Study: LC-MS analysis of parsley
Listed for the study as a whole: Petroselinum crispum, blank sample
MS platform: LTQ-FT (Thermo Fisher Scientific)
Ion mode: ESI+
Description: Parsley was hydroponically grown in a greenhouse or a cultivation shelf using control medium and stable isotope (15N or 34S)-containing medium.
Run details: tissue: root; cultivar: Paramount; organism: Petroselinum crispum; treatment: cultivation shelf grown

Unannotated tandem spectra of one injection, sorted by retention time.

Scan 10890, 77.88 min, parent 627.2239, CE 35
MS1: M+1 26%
351.2351 | 100%; 365.1497 | 9%; 471.1374 | 5%; 489.0505 | 26%; 608.7339 | 13%; 609.4064 | 7%

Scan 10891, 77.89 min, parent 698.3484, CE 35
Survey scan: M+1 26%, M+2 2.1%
391.3675 | 11%; 466.3559 | 4%; 551.3943 | 100%; 569.4786 | 11%; 623.4805 | 6%

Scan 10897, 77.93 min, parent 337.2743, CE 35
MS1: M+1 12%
108.9873 | 53%; 121.0361 | 74%; 123.0396 | 52%; 132.9355 | 57%; 135.0829 | 64%; 147.0131 | 54%; 149.0782 | 52%; 161.1547 | 56%; 163.1036 | 57%; 175.0891 | 74%; 245.1921 | 71%; 263.2793 | 100%; 319.1620 | 57%; 320.2169 | 58%

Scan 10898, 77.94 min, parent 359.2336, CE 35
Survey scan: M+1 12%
276.2483 | 10%; 282.2893 | 4%; 296.2977 | 4%; 300.3013 | 5%; 314.3033 | 12%; 324.2938 | 11%; 331.3790 | 12%; 341.4182 | 26%; 342.2803 | 100%

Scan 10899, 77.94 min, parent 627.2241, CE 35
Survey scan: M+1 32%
241.1948 | 5%; 351.1429 | 87%; 352.1801 | 100%; 365.2083 | 7%; 366.2195 | 5%; 471.1796 | 4%; 485.0294 | 4%; 489.0072 | 20%; 490.0568 | 46%; 592.1414 | 8%; 609.7906 | 19%; 610.6368 | 8%

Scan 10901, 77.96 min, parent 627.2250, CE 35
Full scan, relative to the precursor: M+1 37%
299.0978 | 4%; 351.1742 | 100%; 365.1365 | 7%; 471.3010 | 4%; 488.3982 | 7%; 489.1556 | 27%; 507.0648 | 3%; 551.2139 | 4%; 591.3748 | 3%; 608.5486 | 4%; 609.2336 | 8%

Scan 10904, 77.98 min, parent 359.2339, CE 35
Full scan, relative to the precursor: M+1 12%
276.2012 | 10%; 282.3037 | 4%; 296.2417 | 5%; 299.2404 | 3%; 300.2321 | 7%; 314.3093 | 15%; 324.2711 | 11%; 331.4069 | 13%; 342.3090 | 100%

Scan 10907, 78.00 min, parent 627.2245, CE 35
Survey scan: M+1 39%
299.2091 | 6%; 351.2313 | 100%; 352.2267 | 75%; 365.1522 | 8%; 366.1860 | 5%; 418.3110 | 8%; 446.4766 | 4%; 472.2355 | 5%; 485.3230 | 4%; 489.0178 | 44%; 490.1510 | 51%; 498.6523 | 5%; 609.2393 | 14%; 610.3414 | 15%

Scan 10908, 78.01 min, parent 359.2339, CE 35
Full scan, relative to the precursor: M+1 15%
276.2563 | 8%; 282.1620 | 4%; 296.1935 | 3%; 299.1993 | 3%; 300.3164 | 6%; 314.3004 | 13%; 324.2518 | 10%; 331.3309 | 12%; 341.1595 | 21%; 342.2799 | 100%

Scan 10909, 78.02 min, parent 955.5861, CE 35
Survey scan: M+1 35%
337.2964 | 45%; 478.2937 | 100%; 593.3655 | 8%; 694.6623 | 14%; 807.4810 | 9%; 825.3527 | 22%; 826.6506 | 24%; 890.6168 | 12%; 892.2635 | 16%; 893.3521 | 19%; 894.0811 | 14%; 910.1025 | 28%; 910.8997 | 13%; 936.9312 | 11%

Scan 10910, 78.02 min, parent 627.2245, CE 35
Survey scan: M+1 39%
351.1765 | 56%; 352.2003 | 100%; 353.2819 | 82%; 367.1490 | 7%; 468.8125 | 8%; 472.4157 | 7%; 489.2477 | 14%; 490.3635 | 63%; 491.3381 | 24%; 508.4434 | 11%; 567.9147 | 6%; 601.2364 | 7%; 610.6048 | 21%; 611.2673 | 35%

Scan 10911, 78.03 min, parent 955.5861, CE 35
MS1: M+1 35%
337.2338 | 50%; 478.2554 | 100%; 479.1449 | 24%; 586.8655 | 3%; 630.8559 | 4%; 648.7411 | 7%; 809.5018 | 4%; 827.6378 | 3%; 896.1024 | 5%; 920.6615 | 4%; 938.2485 | 6%; 939.4498 | 5%

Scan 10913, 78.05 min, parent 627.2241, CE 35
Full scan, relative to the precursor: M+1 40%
273.3135 | 8%; 351.1213 | 55%; 352.2245 | 100%; 353.1952 | 69%; 415.3000 | 14%; 459.3107 | 7%; 485.2048 | 8%; 489.1221 | 9%; 490.2083 | 39%; 491.0997 | 50%; 586.5189 | 8%; 593.5503 | 20%; 610.2963 | 13%; 611.3495 | 37%

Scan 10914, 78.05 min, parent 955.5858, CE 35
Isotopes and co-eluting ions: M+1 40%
389.3156 | 10%; 478.2346 | 100%; 611.3915 | 14%; 693.5673 | 13%; 825.5368 | 19%; 826.4253 | 41%; 862.8565 | 16%; 874.4781 | 10%; 877.3644 | 10%; 880.6486 | 12%; 911.8926 | 14%; 919.3749 | 13%; 936.3291 | 32%; 937.8055 | 13%

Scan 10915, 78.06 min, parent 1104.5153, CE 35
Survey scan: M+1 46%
605.3246 | 38%; 762.4437 | 45%; 956.5153 | 59%; 1057.9570 | 51%; 1060.2108 | 55%; 1060.8284 | 32%; 1086.5519 | 100%; 1089.9709 | 56%

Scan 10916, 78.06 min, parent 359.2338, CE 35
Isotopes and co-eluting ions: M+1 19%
276.2197 | 8%; 277.2859 | 4%; 282.2917 | 3%; 296.2533 | 4%; 300.2434 | 6%; 314.3147 | 15%; 315.3701 | 7%; 324.3000 | 10%; 325.3006 | 7%; 331.3094 | 10%; 332.3223 | 9%; 342.3021 | 100%; 343.2902 | 65%

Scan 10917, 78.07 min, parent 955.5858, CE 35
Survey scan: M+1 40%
337.3817 | 57%; 338.3206 | 14%; 387.4700 | 5%; 478.2431 | 100%; 479.3991 | 13%; 648.4422 | 5%; 671.7064 | 5%; 690.2675 | 5%; 824.4743 | 5%; 827.5267 | 5%; 893.2482 | 4%; 895.6357 | 5%; 937.5718 | 5%; 938.3533 | 14%

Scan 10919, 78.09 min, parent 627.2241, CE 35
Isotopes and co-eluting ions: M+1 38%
298.9105 | 17%; 351.0554 | 37%; 352.2030 | 81%; 353.2053 | 100%; 413.9177 | 18%; 447.0795 | 19%; 459.2952 | 19%; 471.3422 | 26%; 489.5532 | 34%; 490.2395 | 23%; 491.1268 | 46%; 509.3746 | 22%; 592.8668 | 18%; 611.3867 | 36%

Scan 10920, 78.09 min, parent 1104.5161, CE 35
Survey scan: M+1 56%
829.0703 | 100%; 894.9846 | 100%; 1061.0367 | 81%

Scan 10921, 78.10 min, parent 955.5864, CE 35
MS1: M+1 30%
337.2464 | 69%; 478.2525 | 100%; 630.0773 | 37%; 647.2009 | 21%; 650.7213 | 22%; 686.9787 | 19%; 795.7786 | 18%; 825.7974 | 26%; 826.5031 | 39%; 892.3113 | 22%; 893.6879 | 28%; 894.5246 | 17%; 912.2198 | 19%; 936.5596 | 18%

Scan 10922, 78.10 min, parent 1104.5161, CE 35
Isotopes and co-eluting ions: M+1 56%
1029.9912 | 100%; 1068.8618 | 91%; 1069.6584 | 83%

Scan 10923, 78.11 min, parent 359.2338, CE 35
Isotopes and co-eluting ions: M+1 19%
276.2479 | 8%; 282.2280 | 4%; 296.2086 | 3%; 300.2873 | 6%; 314.3009 | 13%; 315.3091 | 5%; 324.3162 | 10%; 325.3095 | 5%; 331.3117 | 12%; 332.3284 | 4%; 342.3200 | 100%; 343.2673 | 35%

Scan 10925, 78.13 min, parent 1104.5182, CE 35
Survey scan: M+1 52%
748.7114 | 61%; 902.8204 | 100%; 984.5658 | 45%; 1045.1211 | 53%; 1058.6250 | 49%; 1060.6479 | 50%; 1085.5427 | 40%

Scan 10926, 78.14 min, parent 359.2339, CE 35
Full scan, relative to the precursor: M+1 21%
276.2250 | 8%; 277.2507 | 3%; 282.2951 | 4%; 296.3087 | 3%; 300.2970 | 5%; 314.3648 | 13%; 315.3240 | 5%; 324.3591 | 10%; 325.3445 | 5%; 331.3175 | 12%; 342.2904 | 100%; 343.3056 | 37%

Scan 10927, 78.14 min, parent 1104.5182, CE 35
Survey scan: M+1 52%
946.6066 | 45%; 976.3497 | 100%; 1072.4797 | 89%

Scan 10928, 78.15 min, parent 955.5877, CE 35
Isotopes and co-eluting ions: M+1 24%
478.2452 | 100%; 567.9467 | 7%; 619.1572 | 6%; 622.4920 | 6%; 640.2213 | 6%; 647.1595 | 6%; 703.6729 | 6%; 741.4422 | 10%; 787.7056 | 7%; 826.5405 | 8%; 832.7628 | 6%; 911.7336 | 9%; 912.8592 | 34%; 938.1725 | 23%

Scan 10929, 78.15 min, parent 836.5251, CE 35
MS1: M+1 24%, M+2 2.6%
353.1323 | 37%; 398.9200 | 32%; 463.2661 | 30%; 549.4124 | 40%; 602.5135 | 32%; 656.3525 | 30%; 707.5614 | 100%; 734.2502 | 47%; 787.3812 | 48%; 792.8408 | 37%; 800.4671 | 52%; 804.6386 | 57%; 818.2060 | 47%; 832.9908 | 32%

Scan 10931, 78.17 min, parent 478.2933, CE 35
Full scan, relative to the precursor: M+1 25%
337.3140 | 100%; 460.2508 | 4%

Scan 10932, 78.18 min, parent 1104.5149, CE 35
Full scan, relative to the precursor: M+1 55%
459.2794 | 100%; 628.6255 | 93%; 878.2275 | 73%; 1060.9988 | 52%; 1069.4534 | 59%; 1086.9392 | 66%; 1087.8713 | 59%

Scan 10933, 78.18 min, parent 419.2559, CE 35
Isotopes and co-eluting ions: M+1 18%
144.0867 | 6%; 239.0711 | 15%; 259.2238 | 6%; 276.3063 | 4%; 293.2363 | 4%; 359.3462 | 4%; 373.3200 | 6%; 374.3060 | 3%; 383.2922 | 30%; 384.3297 | 20%; 391.3102 | 4%; 401.2145 | 100%; 402.3155 | 62%
